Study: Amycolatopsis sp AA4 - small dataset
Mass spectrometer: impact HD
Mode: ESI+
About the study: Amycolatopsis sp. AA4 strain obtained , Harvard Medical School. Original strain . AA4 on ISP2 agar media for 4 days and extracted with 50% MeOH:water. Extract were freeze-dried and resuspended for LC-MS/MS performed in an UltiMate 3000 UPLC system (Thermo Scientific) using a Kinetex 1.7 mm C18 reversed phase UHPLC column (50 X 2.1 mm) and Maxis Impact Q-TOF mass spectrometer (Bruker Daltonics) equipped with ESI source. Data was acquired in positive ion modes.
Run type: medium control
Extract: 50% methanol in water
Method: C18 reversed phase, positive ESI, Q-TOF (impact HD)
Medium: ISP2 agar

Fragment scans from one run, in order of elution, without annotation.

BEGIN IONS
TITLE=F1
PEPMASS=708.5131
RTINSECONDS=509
439.1940 15
495.2615 76
496.2660 24
551.3260 100
552.3292 38
607.3906 96
608.3950 42
663.4523 70
664.4550 41
665.4648 11
END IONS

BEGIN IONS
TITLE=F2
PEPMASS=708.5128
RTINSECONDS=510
439.1964 16
495.2620 89
496.2653 32
551.3258 96
552.3310 42
607.3899 100
608.3951 39
609.3964 12
663.4539 62
664.4584 37
END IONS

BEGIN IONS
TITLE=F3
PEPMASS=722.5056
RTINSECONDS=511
495.2623 7
496.2697 3
551.3271 11
607.3890 9
608.3948 4
663.4544 6
685.4370 100
686.4401 34
END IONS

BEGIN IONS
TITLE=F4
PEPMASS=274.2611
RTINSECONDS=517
88.0456 10
100.0467 6
102.0643 6
106.0585 8
160.0159 5
184.9574 11
230.1254 7
233.1174 9
256.2490 27
274.2619 100
END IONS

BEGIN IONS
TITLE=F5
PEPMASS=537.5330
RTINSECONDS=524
281.2820 17
282.2666 100
283.2698 22
299.2928 18
300.2979 5
537.5317 3
END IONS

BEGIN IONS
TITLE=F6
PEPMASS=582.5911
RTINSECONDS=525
176.0452 5
281.2840 16
282.2657 100
283.2706 19
299.2918 30
300.2978 5
527.1494 4
537.5315 20
538.5377 7
579.3604 3
END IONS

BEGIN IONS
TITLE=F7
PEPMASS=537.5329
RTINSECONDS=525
281.2827 18
282.2666 100
283.2702 22
284.2743 3
299.2932 21
300.2978 5
END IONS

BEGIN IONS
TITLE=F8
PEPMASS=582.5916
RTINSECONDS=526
176.0438 6
184.9611 5
281.2862 19
282.2665 100
283.2697 16
299.2944 35
300.3044 9
537.5266 10
538.5443 10
579.3704 5
END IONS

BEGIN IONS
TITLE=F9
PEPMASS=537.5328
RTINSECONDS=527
281.2830 16
282.2667 100
283.2702 22
284.2783 5
299.2934 14
300.2996 5
END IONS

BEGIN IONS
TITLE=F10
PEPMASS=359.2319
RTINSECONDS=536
147.0943 5
184.9582 8
359.2315 100
END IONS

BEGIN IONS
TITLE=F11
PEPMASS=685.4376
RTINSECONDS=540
89.0285 2
133.9950 2
153.0312 1
176.0458 3
184.9566 2
233.0990 2
346.9529 1
609.3994 2
683.4369 19
685.4384 100
END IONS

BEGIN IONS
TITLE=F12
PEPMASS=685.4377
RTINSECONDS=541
123.0175 3
133.0574 2
184.8698 1
184.9606 2
347.0847 1
437.1884 1
683.2985 1
683.4364 20
683.6226 3
685.4387 100
END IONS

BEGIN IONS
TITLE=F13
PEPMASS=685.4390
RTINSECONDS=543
162.0297 3
176.0472 7
184.9573 4
242.9226 2
282.9157 2
683.4355 32
683.6329 4
685.4375 100
END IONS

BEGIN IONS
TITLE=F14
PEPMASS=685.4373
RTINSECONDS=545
101.0417 2
174.9907 2
184.9613 3
242.9221 2
364.1669 2
365.0988 2
505.3399 2
683.4354 33
683.6267 2
685.4348 100
END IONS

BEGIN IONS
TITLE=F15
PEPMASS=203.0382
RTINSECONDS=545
119.0351 29
144.0555 61
155.0363 34
156.1511 27
160.0615 37
163.0113 58
164.0205 49
170.0614 78
188.0239 100
189.0210 27
END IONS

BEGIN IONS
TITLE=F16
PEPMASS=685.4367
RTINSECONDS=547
132.9636 3
162.0293 4
163.0416 3
176.0460 7
206.8736 4
216.9069 4
347.1697 3
365.1022 5
683.4360 48
685.4378 100
END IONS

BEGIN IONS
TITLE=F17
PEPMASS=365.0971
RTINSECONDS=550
90.9468 16
162.0292 5
184.8693 12
184.9631 7
203.0366 5
226.9332 9
365.0982 100
END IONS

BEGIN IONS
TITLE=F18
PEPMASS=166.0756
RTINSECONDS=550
83.0309 14
93.0413 7
94.0358 8
103.0256 38
107.0330 6
120.0545 35
122.0476 6
123.0633 14
124.0618 100
148.0626 13
END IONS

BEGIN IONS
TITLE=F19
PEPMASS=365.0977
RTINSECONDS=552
90.9472 15
158.9429 9
162.0267 7
179.0468 4
184.8713 10
203.0358 8
325.3546 4
347.0905 8
365.0959 100
END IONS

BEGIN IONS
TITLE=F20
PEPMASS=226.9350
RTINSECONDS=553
83.0547 8
90.9479 16
111.0903 8
114.9226 7
128.1184 9
137.9363 6
148.0617 16
184.1865 100
185.1923 14
189.1002 7
END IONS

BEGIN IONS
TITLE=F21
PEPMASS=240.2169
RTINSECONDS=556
69.0371 6
83.0530 7
95.0561 6
100.0859 10
114.1006 7
128.1183 12
142.1357 6
198.2020 100
199.2054 17
240.2169 8
END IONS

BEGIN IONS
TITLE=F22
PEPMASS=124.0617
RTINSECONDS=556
80.0203 7
83.0299 18
107.0335 18
124.0627 100
END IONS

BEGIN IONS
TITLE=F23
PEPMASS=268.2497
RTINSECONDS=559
83.0574 8
97.0734 7
102.1007 7
111.0893 9
148.0629 10
186.2024 16
224.2205 8
226.2357 100
227.2417 14
268.2495 14
END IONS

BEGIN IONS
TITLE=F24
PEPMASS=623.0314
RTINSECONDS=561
393.9624 18
413.9722 11
415.9668 11
455.9861 13
475.9891 17
477.9854 30
540.0044 89
541.0082 9
558.0164 25
623.0331 100
END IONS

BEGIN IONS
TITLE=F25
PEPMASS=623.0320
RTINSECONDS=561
393.9610 16
413.9706 13
415.9659 13
455.9833 16
475.9915 16
477.9849 26
540.0034 93
541.0077 8
558.0162 26
623.0320 100
END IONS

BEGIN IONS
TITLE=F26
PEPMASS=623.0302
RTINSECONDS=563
331.9431 13
393.9624 18
413.9691 15
415.9662 15
455.9807 17
475.9912 25
477.9848 45
540.0048 90
558.0150 33
623.0325 100
END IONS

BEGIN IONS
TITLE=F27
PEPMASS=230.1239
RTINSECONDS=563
83.0311 6
107.0322 24
118.9416 12
119.9501 11
124.0618 62
128.9393 8
148.0635 24
149.0575 18
189.0937 12
230.1231 100
END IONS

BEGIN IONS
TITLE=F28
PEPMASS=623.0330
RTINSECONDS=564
393.9636 20
413.9698 14
415.9648 13
455.9853 17
475.9886 22
477.9837 41
540.0043 87
541.0054 12
558.0150 29
623.0320 100
END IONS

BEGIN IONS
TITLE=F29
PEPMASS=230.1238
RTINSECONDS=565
107.0333 30
118.9408 23
119.9473 9
120.9395 8
124.0621 62
128.9368 10
148.0663 9
149.0606 28
189.0957 8
230.1248 100
END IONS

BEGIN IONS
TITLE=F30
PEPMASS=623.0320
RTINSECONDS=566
331.9443 10
393.9625 19
413.9706 13
415.9670 13
455.9822 17
475.9899 23
477.9847 34
540.0038 85
558.0148 30
623.0311 100
END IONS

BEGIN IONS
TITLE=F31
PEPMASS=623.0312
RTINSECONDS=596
393.9638 15
413.9706 10
415.9654 10
455.9825 15
475.9891 19
477.9843 34
540.0037 81
541.0059 9
558.0131 28
623.0321 100
END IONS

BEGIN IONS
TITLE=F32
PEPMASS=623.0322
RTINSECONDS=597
331.9430 9
393.9626 19
413.9701 14
415.9659 12
455.9809 16
475.9888 17
477.9852 35
540.0035 86
558.0162 26
623.0322 100
END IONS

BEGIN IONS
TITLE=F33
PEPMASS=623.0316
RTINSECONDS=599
393.9638 18
413.9692 13
415.9682 11
455.9830 16
475.9897 17
477.9833 30
540.0033 86
541.0079 10
558.0142 26
623.0324 100
END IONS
